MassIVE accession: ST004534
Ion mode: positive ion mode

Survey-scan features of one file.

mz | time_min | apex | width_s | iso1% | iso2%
712.545 | 1.42 | 2.9e5 | 4 | - | -
730.538 | 1.43 | 3.1e5 | 9 | - | -
722.636 | 1.43 | 2.4e5 | 9 | - | -
711.455 | 1.43 | 1.7e5 | 4 | - | -
703.416 | 1.43 | 1.5e5 | 9 | - | -
705.132 | 1.43 | 1.4e5 | 8 | - | -
707.578 | 1.44 | 1.9e6 | 9 | 24 | -
741.529 | 1.44 | 1.2e6 | 9 | - | -
722.552 | 1.44 | 2.8e5 | 9 | - | -
744.491 | 1.44 | 2.7e5 | 9 | - | -
742.404 | 1.44 | 1.9e5 | 6 | - | -
720.501 | 1.45 | 2.8e5 | 9 | - | -
722.510 | 1.45 | 2.8e5 | 8 | - | -
711.632 | 1.45 | 1.9e5 | 9 | - | -
746.381 | 1.45 | 1.7e5 | 7 | - | -
749.623 | 1.46 | 1.0e6 | 9 | - | -
733.593 | 1.46 | 5.9e5 | 6 | - | -
712.526 | 1.46 | 3.3e5 | 9 | - | -
708.614 | 1.46 | 2.7e5 | 8 | - | -
732.607 | 1.48 | 4.1e6 | 9 | - | -
720.555 | 1.48 | 1.0e6 | 9 | - | -
729.595 | 1.48 | 4.0e5 | 9 | - | -
712.643 | 1.48 | 3.8e5 | 9 | 52 | -
723.556 | 1.48 | 3.2e5 | 9 | - | -
737.449 | 1.48 | 2.8e5 | 9 | - | -
736.642 | 1.48 | 2.2e5 | 9 | - | -
747.571 | 1.48 | 2.2e5 | 9 | - | -
716.589 | 1.48 | 2.0e5 | 9 | - | -
734.677 | 1.48 | 1.7e5 | 7 | - | -
740.674 | 1.49 | 3.7e5 | 9 | - | -
749.542 | 1.49 | 2.5e5 | 9 | - | -
708.502 | 1.49 | 2.0e5 | 7 | - | -
746.285 | 1.50 | 4.5e6 | 9 | - | -
745.499 | 1.50 | 1.1e6 | 9 | - | -
709.512 | 1.50 | 4.5e5 | 9 | - | -
708.543 | 1.50 | 3.7e5 | 9 | - | -
716.556 | 1.51 | 1.4e6 | 9 | - | -
726.511 | 1.51 | 1.3e6 | 9 | - | -
741.481 | 1.51 | 7.0e5 | 9 | 46 | -
702.411 | 1.51 | 5.1e5 | 9 | - | -
725.403 | 1.51 | 2.5e5 | 9 | - | -
724.602 | 1.51 | 1.7e5 | 4 | - | -
747.607 | 1.52 | 5.6e6 | 9 | 59 | -
743.450 | 1.52 | 8.1e5 | 9 | - | -
728.518 | 1.52 | 5.4e5 | 9 | - | -
724.525 | 1.52 | 4.5e5 | 9 | - | -
741.392 | 1.52 | 3.1e5 | 9 | - | -
729.558 | 1.52 | 3.1e5 | 9 | - | -
793.634 | 1.56 | 1.3e6 | 9 | - | -
789.676 | 1.56 | 1.2e6 | 9 | - | -
776.616 | 1.57 | 6.3e6 | 9 | - | -
769.630 | 1.57 | 8.8e5 | 9 | - | -
794.599 | 1.57 | 7.6e5 | 7 | - | -
761.638 | 1.57 | 6.3e5 | 9 | - | -
754.592 | 1.58 | 9.3e5 | 9 | - | -
775.601 | 1.58 | 5.8e5 | 9 | - | -
775.320 | 1.59 | 1.6e7 | 9 | - | -
782.567 | 1.59 | 9.1e6 | 9 | 47 | -
759.635 | 1.59 | 5.4e6 | 9 | - | -
788.670 | 1.59 | 3.2e6 | 9 | - | -
794.722 | 1.59 | 3.1e6 | 9 | 58 | -
773.660 | 1.59 | 2.6e6 | 9 | - | -
768.706 | 1.59 | 1.6e6 | 9 | - | -
765.569 | 1.59 | 9.1e5 | 9 | - | -
772.518 | 1.61 | 9.4e6 | 9 | - | -
796.298 | 1.61 | 6.7e6 | 9 | - | -
777.619 | 1.61 | 3.3e6 | 9 | - | -
756.448 | 1.61 | 1.2e6 | 9 | - | -
780.620 | 1.61 | 6.3e5 | 7 | - | -
772.619 | 1.62 | 1.8e6 | 9 | - | -
791.342 | 1.62 | 1.4e6 | 9 | - | -
757.593 | 1.62 | 4.2e5 | 9 | - | -
770.603 | 1.63 | 4.3e6 | 9 | - | -
797.622 | 1.63 | 1.8e6 | 9 | - | -
769.498 | 1.63 | 1.5e6 | 9 | 61 | -
792.636 | 1.63 | 1.3e6 | 9 | - | -
793.591 | 1.63 | 1.0e6 | 9 | - | -
774.631 | 1.63 | 1.0e6 | 9 | - | -
761.647 | 1.63 | 7.4e5 | 6 | - | -
751.587 | 1.63 | 6.6e5 | 9 | - | -
768.447 | 1.63 | 6.1e5 | 9 | - | -
787.666 | 1.64 | 5.5e6 | 9 | - | -
766.567 | 1.64 | 2.6e6 | 9 | - | -
796.523 | 1.64 | 2.3e6 | 9 | - | -
764.572 | 1.64 | 1.2e6 | 9 | - | -
793.709 | 1.64 | 8.8e5 | 9 | - | -
766.690 | 1.65 | 1.6e6 | 9 | - | -
771.646 | 1.65 | 1.4e6 | 9 | - | -
794.499 | 1.65 | 1.1e6 | 9 | 70 | -
779.617 | 1.65 | 8.8e5 | 9 | - | -
769.709 | 1.65 | 8.5e5 | 9 | - | -
792.586 | 1.65 | 7.6e5 | 9 | - | -
784.582 | 1.67 | 4.4e7 | 9 | 47 | -
790.629 | 1.67 | 1.0e7 | 9 | 43 | -
795.652 | 1.67 | 2.1e6 | 9 | - | -
796.735 | 1.67 | 2.0e6 | 9 | 55 | -
773.588 | 1.67 | 2.0e6 | 9 | - | -
798.594 | 1.67 | 8.4e5 | 9 | - | -
760.582 | 1.68 | 3.1e7 | 9 | - | -
788.610 | 1.68 | 3.1e7 | 9 | 32 | -
